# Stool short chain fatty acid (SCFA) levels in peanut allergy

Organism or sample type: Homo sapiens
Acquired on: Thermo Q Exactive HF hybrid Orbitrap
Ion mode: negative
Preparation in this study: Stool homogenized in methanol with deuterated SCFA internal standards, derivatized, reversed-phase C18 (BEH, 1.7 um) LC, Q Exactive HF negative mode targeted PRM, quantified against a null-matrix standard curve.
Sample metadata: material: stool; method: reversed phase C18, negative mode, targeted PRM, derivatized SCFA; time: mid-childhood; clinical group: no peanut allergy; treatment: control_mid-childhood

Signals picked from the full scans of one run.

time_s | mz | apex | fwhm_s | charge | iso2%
599 | 336.1757 | 2.5e4 | 6 | 1 | -
599 | 311.1323 | 1.6e4 | 6 | 1 | -
599 | 331.0797 | 7.7e3 | 3 | - | -
599 | 201.9318 | 5.4e3 | 29 | - | -
599 | 391.1261 | 4.7e3 | 2 | - | -
599 | 364.1071 | 4.2e3 | 2 | - | -
600 | 442.1231 | 4.5e3 | 2 | - | -
600 | 328.1303 | 1.5e4 | 3 | - | -
600 | 196.9463 | 1.2e4 | 3 | - | -
600 | 374.1358 | 1.1e4 | 2 | - | -
600 | 345.1554 | 6.7e3 | 4 | - | -
600 | 427.1108 | 4.9e3 | 5 | - | -
600 | 199.0969 | 4.1e3 | 9 | - | -
600 | 263.8894 | 4.0e3 | 11 | - | -
600 | 251.1262 | 1.6e4 | 3 | - | -
600 | 295.8817 | 4.4e3 | 10 | - | -
600 | 170.8324 | 4.3e3 | 12 | - | -
600 | 209.8332 | 4.0e3 | 7 | - | -
600 | 184.8948 | 4.0e3 | 16 | - | -
600 | 257.9084 | 3.8e3 | 7 | - | -
601 | 399.0006 | 6.2e3 | 2 | - | -
601 | 345.8641 | 4.2e3 | 18 | - | -
601 | 378.8494 | 3.7e3 | 11 | - | -
601 | 375.1813 | 6.9e3 | 4 | - | -
601 | 385.8735 | 3.8e3 | 5 | - | -
601 | 329.1758 | 1.4e4 | 3 | 1 | -
601 | 171.8311 | 5.3e3 | 3 | - | -
601 | 397.1633 | 4.6e3 | 2 | - | -
601 | 464.1462 | 4.0e3 | 2 | - | -
601 | 453.9264 | 3.6e3 | 7 | - | -
602 | 157.8714 | 5.8e3 | 6 | - | -
602 | 200.9326 | 4.5e3 | 42 | - | -
602 | 366.8747 | 3.6e3 | 4 | - | -
602 | 235.8631 | 7.1e3 | 2 | - | -
602 | 315.8333 | 4.1e3 | 8 | - | -
602 | 174.0012 | 4.1e3 | 12 | - | -
602 | 332.9319 | 4.0e3 | 5 | - | -
602 | 268.9070 | 3.8e3 | 2 | - | -
603 | 379.9219 | 4.0e3 | 10 | - | -
603 | 290.8986 | 3.8e3 | 7 | - | -
603 | 355.8616 | 3.8e3 | 11 | - | -
603 | 237.9073 | 3.7e3 | 7 | - | -
603 | 382.8614 | 4.5e3 | 23 | - | -
603 | 344.2289 | 7.9e3 | 3 | - | -
603 | 171.8312 | 5.6e3 | 2 | - | -
603 | 186.9333 | 4.0e3 | 5 | - | -
603 | 259.8559 | 3.9e3 | 2 | - | -
603 | 252.8835 | 3.8e3 | 8 | - | -
604 | 258.9360 | 4.4e3 | 10 | - | -
604 | 456.8787 | 3.9e3 | 2 | - | -
604 | 387.1146 | 3.7e3 | 6 | - | -
604 | 443.1685 | 1.6e4 | 3 | 1 | -
604 | 196.9462 | 1.3e4 | 4 | - | -
604 | 333.1568 | 6.6e3 | 4 | - | -
604 | 353.2005 | 5.2e3 | 24 | - | -
604 | 268.8684 | 4.6e3 | 10 | - | -
605 | 208.0358 | 4.2e3 | 2 | - | -
605 | 174.9961 | 5.7e3 | 15 | - | -
605 | 265.0306 | 3.6e3 | 6 | - | -
605 | 324.0891 | 5.4e3 | 3 | - | -
605 | 480.2715 | 4.7e3 | 2 | - | -
605 | 256.1017 | 4.2e3 | 3 | - | -
605 | 210.0958 | 1.8e4 | 5 | - | -
605 | 474.1913 | 6.8e3 | 3 | - | -
605 | 331.9211 | 4.1e3 | 2 | - | -
605 | 315.8331 | 3.9e3 | 2 | - | -
605 | 154.9730 | 3.7e3 | 12 | - | -
606 | 215.9297 | 1.7e4 | 3 | - | -
606 | 381.1354 | 6.4e3 | 4 | - | -
606 | 274.9603 | 4.4e3 | 11 | - | -
606 | 192.9450 | 4.4e3 | 10 | - | -
606 | 329.9231 | 3.7e3 | 3 | - | -
606 | 217.9277 | 1.6e4 | 3 | - | -
606 | 393.1354 | 5.1e3 | 4 | - | -
606 | 445.8316 | 3.7e3 | 15 | - | -
607 | 341.0948 | 6.9e3 | 3 | - | -
607 | 330.0843 | 2.1e4 | 3 | - | -
607 | 227.0418 | 1.1e4 | 4 | - | -
607 | 331.2490 | 1.1e4 | 3 | - | -
607 | 419.1114 | 8.2e3 | 3 | - | -
607 | 343.1220 | 6.1e3 | 7 | - | -
607 | 256.9389 | 6.0e3 | 12 | - | -
607 | 157.8714 | 5.7e3 | 6 | - | -
607 | 159.9382 | 3.6e3 | 3 | - | -
607 | 338.8256 | 1.8e4 | 4 | - | -
607 | 444.0773 | 7.8e3 | 2 | - | -
607 | 228.9937 | 4.4e3 | 11 | - | -
607 | 231.8710 | 3.7e3 | 6 | - | -
607 | 185.0811 | 3.6e3 | 6 | - | -
607 | 342.8212 | 1.3e4 | 4 | - | -
607 | 299.1599 | 8.4e3 | 12 | - | -
607 | 232.0726 | 4.4e3 | 4 | - | -
608 | 165.0426 | 1.6e4 | 4 | - | -
608 | 155.9305 | 3.8e3 | 6 | - | -
608 | 423.2868 | 1.1e4 | 2 | - | -
608 | 354.8960 | 3.6e3 | 5 | - | -
608 | 207.0770 | 3.6e3 | 3 | - | -
608 | 338.1914 | 1.2e4 | 3 | - | -
608 | 174.9255 | 4.2e3 | 3 | - | -
609 | 454.8499 | 5.2e3 | 13 | - | -
609 | 423.1461 | 4.0e3 | 4 | - | -
609 | 378.0490 | 5.7e3 | 2 | - | -
609 | 398.1682 | 4.1e3 | 1 | - | -
609 | 254.8920 | 4.0e3 | 6 | - | -
609 | 361.9546 | 1.5e4 | 3 | - | -
609 | 363.9524 | 9.3e3 | 3 | - | -
609 | 431.1322 | 6.2e3 | 2 | - | -
609 | 449.1655 | 6.1e3 | 3 | - | -
609 | 188.9324 | 4.9e3 | 26 | - | -
609 | 318.9522 | 4.4e3 | 3 | - | -
609 | 160.9145 | 4.1e3 | 7 | - | -
609 | 435.1058 | 4.0e3 | 2 | - | -
609 | 365.8888 | 4.1e3 | 2 | - | -
609 | 207.8776 | 3.7e3 | 13 | - | -
609 | 299.1863 | 3.6e3 | 6 | - | -
609 | 287.9127 | 3.6e3 | 5 | - | -
610 | 297.1287 | 5.9e3 | 4 | - | -
610 | 339.1271 | 5.2e3 | 2 | - | -
610 | 236.8871 | 4.5e3 | 2 | - | -
610 | 297.0622 | 4.3e3 | 12 | - | -
610 | 180.8122 | 4.2e3 | 5 | - | -
610 | 393.8495 | 4.2e3 | 6 | - | -
610 | 222.9153 | 4.0e3 | 9 | - | -
610 | 257.8565 | 3.8e3 | 6 | - | -
610 | 327.8592 | 4.5e3 | 20 | - | -
611 | 417.9250 | 5.1e3 | 46 | - | -
611 | 382.8614 | 4.7e3 | 15 | - | -
611 | 235.9895 | 9.1e3 | 8 | - | -
611 | 174.9959 | 5.9e3 | 8 | - | -
611 | 157.8714 | 5.8e3 | 5 | - | -
611 | 289.0904 | 4.9e3 | 4 | - | -
611 | 309.1708 | 4.0e3 | 3 | - | -
611 | 294.9854 | 3.9e3 | 5 | - | -
611 | 169.0861 | 6.0e3 | 7 | - | -
611 | 322.8931 | 3.9e3 | 8 | - | -
611 | 240.9106 | 3.8e3 | 5 | - | -
611 | 301.0577 | 9.8e3 | 2 | - | -
611 | 171.8312 | 6.5e3 | 8 | - | -
611 | 317.1082 | 6.4e3 | 4 | - | -
611 | 243.1235 | 5.8e3 | 15 | - | -
611 | 437.8484 | 5.4e3 | 35 | - | -
611 | 210.9831 | 3.8e3 | 3 | - | -
611 | 185.0812 | 3.8e3 | 5 | - | -
612 | 432.8652 | 4.4e3 | 4 | - | -
612 | 314.0896 | 5.2e3 | 3 | - | -
613 | 423.2866 | 1.6e4 | 2 | 1 | -
613 | 377.2730 | 4.8e3 | 7 | - | -
613 | 263.8893 | 4.8e3 | 29 | - | -
613 | 355.8617 | 4.6e3 | 19 | - | -
613 | 410.8603 | 4.2e3 | 35 | - | -
613 | 388.8587 | 4.1e3 | 5 | - | -
613 | 322.1408 | 8.0e3 | 3 | - | -
613 | 174.0012 | 3.9e3 | 6 | - | -
613 | 299.1599 | 9.8e3 | 13 | - | -
613 | 443.0957 | 4.8e3 | 2 | - | -
613 | 209.8333 | 4.7e3 | 18 | - | -
614 | 157.8714 | 6.4e3 | 2 | - | -
614 | 244.9476 | 4.0e3 | 15 | - | -
614 | 211.9139 | 3.8e3 | 2 | - | -
614 | 353.1429 | 3.8e3 | 5 | - | -
614 | 369.8609 | 3.7e3 | 9 | - | -
614 | 357.1086 | 3.7e3 | 5 | - | -
614 | 318.9521 | 4.2e3 | 3 | - | -
614 | 171.8312 | 6.9e3 | 3 | - | -
614 | 271.1915 | 6.5e3 | 7 | - | -
614 | 205.0865 | 5.1e3 | 10 | - | -
614 | 154.9730 | 4.7e3 | 29 | - | -
614 | 234.7612 | 4.4e3 | 9 | - | -
614 | 331.2490 | 6.8e3 | 3 | - | -
614 | 447.8083 | 3.7e3 | 6 | - | -
615 | 320.0499 | 9.8e3 | 3 | - | -
615 | 325.1115 | 8.0e3 | 4 | - | -
615 | 166.9259 | 4.4e3 | 5 | - | -
615 | 315.8332 | 4.0e3 | 7 | - | -
615 | 157.8711 | 5.4e3 | 2 | - | -
615 | 237.8973 | 3.6e3 | 5 | - | -
615 | 331.1915 | 6.9e3 | 2 | - | -
616 | 429.1527 | 6.0e3 | 4 | - | -
616 | 391.8969 | 4.4e3 | 12 | - | -
616 | 150.9459 | 3.8e3 | 5 | - | -
616 | 321.9425 | 4.6e3 | 29 | - | -
616 | 252.8833 | 4.2e3 | 7 | - | -
616 | 240.9106 | 4.0e3 | 4 | - | -
616 | 420.1566 | 2.4e4 | 2 | 1 | -
616 | 480.2715 | 1.5e4 | 3 | - | -
616 | 452.1843 | 7.8e3 | 3 | - | -
616 | 255.1059 | 6.4e3 | 5 | - | -
616 | 466.1619 | 6.0e3 | 2 | - | -
616 | 284.9246 | 4.6e3 | 11 | - | -
616 | 183.9124 | 4.4e3 | 26 | - | -
616 | 356.8878 | 4.3e3 | 12 | - | -
616 | 299.1322 | 4.1e3 | 3 | - | -
616 | 287.9126 | 3.9e3 | 3 | - | -
616 | 237.9073 | 3.7e3 | 6 | - | -
616 | 161.0347 | 1.3e4 | 3 | - | -
616 | 374.1681 | 4.3e3 | 2 | - | -
616 | 401.1870 | 3.8e3 | 1 | - | -
617 | 157.8715 | 5.7e3 | 5 | - | -
617 | 198.0787 | 4.2e3 | 8 | - | -
617 | 371.1488 | 6.5e3 | 2 | - | -
617 | 403.1599 | 6.4e3 | 3 | - | -
617 | 449.1655 | 1.5e4 | 3 | - | -
617 | 398.1682 | 9.6e3 | 3 | - | -
617 | 330.9587 | 8.5e3 | 3 | - | -
617 | 171.8309 | 5.2e3 | 2 | - | -
617 | 329.1597 | 4.2e3 | 4 | - | -
617 | 382.1307 | 3.9e3 | 8 | - | -
618 | 393.8495 | 4.6e3 | 1 | - | -
618 | 273.9233 | 4.2e3 | 26 | - | -
618 | 185.0812 | 3.9e3 | 6 | - | -
618 | 184.8965 | 3.9e3 | 4 | - | -
618 | 217.9624 | 1.1e4 | 3 | - | -
618 | 381.1353 | 1.0e4 | 3 | - | -
618 | 316.8911 | 8.7e3 | 2 | - | -
618 | 434.9389 | 6.5e3 | 2 | - | -
618 | 174.9255 | 4.1e3 | 13 | - | -
618 | 460.0863 | 4.1e3 | 4 | - | -
618 | 235.9902 | 8.6e3 | 4 | - | -
618 | 432.0852 | 5.9e3 | 3 | - | -
618 | 436.9359 | 4.1e3 | 1 | - | -
618 | 195.9239 | 4.1e3 | 13 | - | -
618 | 219.0198 | 3.7e3 | 1 | - | -
618 | 207.9838 | 3.7e3 | 8 | - | -
618 | 319.8877 | 3.6e3 | 6 | - | -
618 | 318.0922 | 2.0e4 | 3 | 1 | -
618 | 395.1509 | 6.3e3 | 9 | - | -
618 | 174.9964 | 5.6e3 | 6 | - | -
618 | 297.2432 | 5.1e3 | 17 | - | -
618 | 393.1355 | 4.0e3 | 5 | - | -
618 | 264.8593 | 4.0e3 | 4 | - | -
619 | 285.1708 | 5.8e3 | 3 | - | -
619 | 286.9122 | 5.0e3 | 27 | - | -
619 | 385.8735 | 3.6e3 | 7 | - | -
619 | 196.9463 | 1.3e4 | 8 | - | -
619 | 276.0989 | 1.2e4 | 3 | - | -
619 | 308.1252 | 1.8e4 | 3 | - | -
619 | 171.8306 | 5.4e3 | 4 | - | -
619 | 275.1150 | 3.9e3 | 2 | - | -
620 | 315.0736 | 1.2e4 | 3 | - | -
620 | 187.1332 | 5.3e3 | 11 | - | -
620 | 254.8920 | 4.4e3 | 4 | - | -
620 | 369.1204 | 6.7e3 | 3 | - | -
620 | 314.8507 | 4.7e3 | 16 | - | -
620 | 166.0500 | 1.8e4 | 11 | - | -
620 | 323.1150 | 2.0e4 | 3 | 1 | -
620 | 339.1635 | 4.1e3 | 1 | - | -
621 | 277.9064 | 3.9e3 | 19 | - | -
621 | 157.8712 | 4.5e3 | 1 | - | -
621 | 283.1009 | 4.2e3 | 7 | - | -
621 | 378.8494 | 4.1e3 | 13 | - | -
621 | 221.0815 | 4.0e3 | 4 | - | -
621 | 465.1506 | 1.8e4 | 2 | 1 | -
621 | 357.1378 | 1.4e4 | 12 | - | -
621 | 196.9462 | 1.1e4 | 2 | - | -
621 | 213.1491 | 1.0e4 | 4 | - | -
621 | 425.1639 | 7.8e3 | 3 | - | -
621 | 459.1341 | 5.4e3 | 2 | - | -
621 | 201.9318 | 4.4e3 | 19 | - | -
621 | 345.8641 | 3.9e3 | 23 | - | -
621 | 239.1285 | 3.8e3 | 2 | - | -
621 | 382.1306 | 3.7e3 | 2 | - | -
622 | 387.1345 | 5.8e3 | 2 | - | -
622 | 280.1302 | 5.0e3 | 2 | - | -
622 | 357.1555 | 3.8e3 | 4 | - | -
622 | 250.1195 | 4.0e3 | 2 | - | -
622 | 266.1512 | 2.1e4 | 15 | - | -
622 | 171.8311 | 6.0e3 | 4 | - | -
622 | 445.8316 | 4.0e3 | 6 | - | -
622 | 157.8711 | 3.9e3 | 2 | - | -
623 | 386.1722 | 1.1e4 | 3 | - | -
623 | 315.1602 | 5.1e3 | 3 | - | -
623 | 196.9463 | 1.2e4 | 8 | - | -
623 | 261.9195 | 5.3e3 | 18 | - | -
623 | 161.9127 | 4.0e3 | 2 | - | -
623 | 154.9895 | 4.0e3 | 4 | - | -
623 | 458.8616 | 4.0e3 | 3 | - | -
623 | 327.2177 | 3.6e3 | 3 | - | -
624 | 215.0509 | 1.7e4 | 5 | - | -
624 | 354.8955 | 3.6e3 | 3 | - | -
624 | 261.1888 | 6.1e3 | 4 | - | -
624 | 173.1175 | 1.3e4 | 6 | - | -
624 | 174.0012 | 4.0e3 | 8 | - | -
624 | 333.1354 | 1.4e4 | 14 | - | -
624 | 267.1437 | 6.9e3 | 14 | - | -
624 | 432.8653 | 4.5e3 | 6 | - | -
624 | 159.8929 | 4.0e3 | 15 | - | -
624 | 324.8588 | 3.8e3 | 5 | - | -
624 | 369.8609 | 3.7e3 | 7 | - | -
624 | 237.9073 | 3.6e3 | 6 | - | -
625 | 215.1648 | 4.9e3 | 5 | - | -
625 | 353.1429 | 4.1e3 | 5 | - | -
625 | 244.9476 | 4.0e3 | 26 | - | -
625 | 476.2071 | 1.5e4 | 2 | 1 | 28
625 | 235.9891 | 8.7e3 | 2 | - | -
625 | 379.0798 | 7.7e3 | 3 | - | -
625 | 156.8940 | 3.7e3 | 4 | - | -
626 | 157.8714 | 6.1e3 | 5 | - | -
626 | 365.8887 | 3.9e3 | 2 | - | -
626 | 171.8309 | 5.9e3 | 6 | - | -
626 | 184.8948 | 5.1e3 | 29 | - | -
627 | 371.1897 | 7.3e3 | 4 | - | -
627 | 222.9153 | 4.0e3 | 4 | - | -
627 | 392.8694 | 3.9e3 | 5 | - | -
627 | 432.8651 | 3.7e3 | 2 | - | -
627 | 299.1599 | 1.1e4 | 7 | - | -
627 | 420.1678 | 5.6e3 | 2 | - | -
627 | 165.8935 | 4.5e3 | 31 | - | -
627 | 195.9239 | 4.2e3 | 2 | - | -
627 | 185.0812 | 4.1e3 | 6 | - | -
627 | 312.8362 | 4.1e3 | 19 | - | -
627 | 283.1010 | 4.0e3 | 4 | - | -
627 | 253.1384 | 3.9e3 | 2 | - | -
627 | 199.1333 | 3.8e3 | 5 | - | -
627 | 250.1196 | 6.8e3 | 3 | - | -
628 | 210.9831 | 4.6e3 | 16 | - | -
628 | 356.8878 | 3.9e3 | 26 | - | -
628 | 157.8713 | 4.6e3 | 2 | - | -
628 | 327.2176 | 4.4e3 | 3 | - | -
628 | 243.1599 | 2.6e4 | 4 | 1 | -
628 | 175.8865 | 4.2e3 | 13 | - | -
628 | 235.9899 | 8.9e3 | 7 | - | -
629 | 484.2202 | 7.4e3 | 3 | - | -
629 | 363.1927 | 6.0e3 | 3 | - | -
629 | 299.1863 | 8.3e3 | 7 | - | -
629 | 221.0815 | 7.8e3 | 5 | - | -
629 | 427.1108 | 5.5e3 | 42 | - | -
629 | 448.1136 | 4.3e3 | 3 | - | -
629 | 366.8748 | 3.7e3 | 8 | - | -
630 | 290.8987 | 4.1e3 | 6 | - | -
630 | 214.1071 | 4.1e3 | 18 | - | -
630 | 447.1271 | 7.3e3 | 2 | - | -
630 | 284.9246 | 4.6e3 | 9 | - | -
630 | 397.1162 | 4.6e3 | 2 | - | -
630 | 437.0708 | 3.6e3 | 11 | - | -
630 | 319.1550 | 6.3e3 | 3 | - | -
630 | 157.8713 | 4.8e3 | 1 | - | -
630 | 460.0861 | 3.9e3 | 6 | - | -
630 | 236.8871 | 3.6e3 | 4 | - | -
631 | 329.0892 | 1.3e4 | 3 | - | -
631 | 324.8587 | 3.8e3 | 9 | - | -
631 | 187.1333 | 3.7e3 | 4 | - | -
631 | 397.0782 | 5.3e3 | 34 | - | -
631 | 287.2229 | 4.8e3 | 2 | - | -
631 | 279.1800 | 4.7e3 | 33 | - | -
631 | 209.8332 | 4.5e3 | 8 | - | -
631 | 161.9127 | 3.9e3 | 4 | - | -
631 | 309.8700 | 3.9e3 | 10 | - | -
631 | 332.9320 | 3.7e3 | 3 | - | -
631 | 157.8713 | 6.4e3 | 2 | - | -
631 | 492.8055 | 4.0e3 | 5 | - | -
631 | 387.1145 | 4.0e3 | 10 | - | -
631 | 295.8817 | 3.8e3 | 2 | - | -
631 | 433.1278 | 1.8e4 | 22 | 1 | -
631 | 171.8311 | 5.7e3 | 5 | - | -
631 | 354.8956 | 4.2e3 | 3 | - | -
631 | 237.8972 | 4.1e3 | 6 | - | -
631 | 230.7659 | 3.9e3 | 5 | - | -
631 | 259.8559 | 3.9e3 | 32 | - | -
631 | 277.9064 | 3.7e3 | 10 | - | -
632 | 174.9961 | 5.9e3 | 18 | - | -
632 | 312.8362 | 5.1e3 | 6 | - | -
632 | 181.0155 | 4.7e3 | 9 | - | -
632 | 253.1443 | 4.6e3 | 3 | - | -
632 | 319.8876 | 3.9e3 | 7 | - | -
632 | 180.8120 | 3.6e3 | 1 | - | -
632 | 323.1686 | 4.2e3 | 13 | - | -
632 | 385.1693 | 4.0e3 | 4 | - | -
632 | 352.8721 | 4.5e3 | 10 | - | -
632 | 288.9531 | 4.4e3 | 17 | - | -
632 | 318.9521 | 3.9e3 | 8 | - | -
632 | 327.2176 | 3.6e3 | 3 | - | -
633 | 341.1426 | 4.0e3 | 5 | - | -
633 | 355.1949 | 2.3e4 | 11 | 1 | -
633 | 366.1437 | 1.6e4 | 40 | - | -
633 | 488.0810 | 5.6e3 | 38 | - | -
633 | 174.0012 | 3.7e3 | 7 | - | -
633 | 289.1058 | 1.4e4 | 4 | - | -
633 | 221.1179 | 9.5e3 | 3 | - | -
633 | 446.1360 | 5.3e3 | 2 | - | -
633 | 371.1897 | 6.1e3 | 5 | - | -
633 | 297.0621 | 5.4e3 | 17 | - | -
634 | 261.1888 | 6.1e3 | 3 | - | -
634 | 157.8715 | 6.0e3 | 4 | - | -
634 | 264.8593 | 4.4e3 | 3 | - | -
634 | 369.1376 | 7.0e3 | 5 | - | -
634 | 171.8311 | 5.5e3 | 3 | - | -
634 | 357.0932 | 6.1e3 | 4 | - | -
634 | 160.9145 | 3.7e3 | 11 | - | -
634 | 240.9106 | 3.7e3 | 4 | - | -
634 | 393.1353 | 5.1e3 | 10 | - | -
634 | 181.0155 | 4.4e3 | 7 | - | -
634 | 383.1429 | 4.0e3 | 4 | - | -
634 | 460.0861 | 3.8e3 | 2 | - | -
635 | 355.1117 | 9.7e3 | 36 | - | -
635 | 300.1520 | 8.5e3 | 23 | - | -
635 | 174.9255 | 4.3e3 | 13 | - | -
635 | 314.8507 | 4.0e3 | 9 | - | -
635 | 347.0567 | 5.0e3 | 2 | - | -
635 | 382.1307 | 4.2e3 | 15 | - | -
635 | 186.9332 | 4.0e3 | 5 | - | -
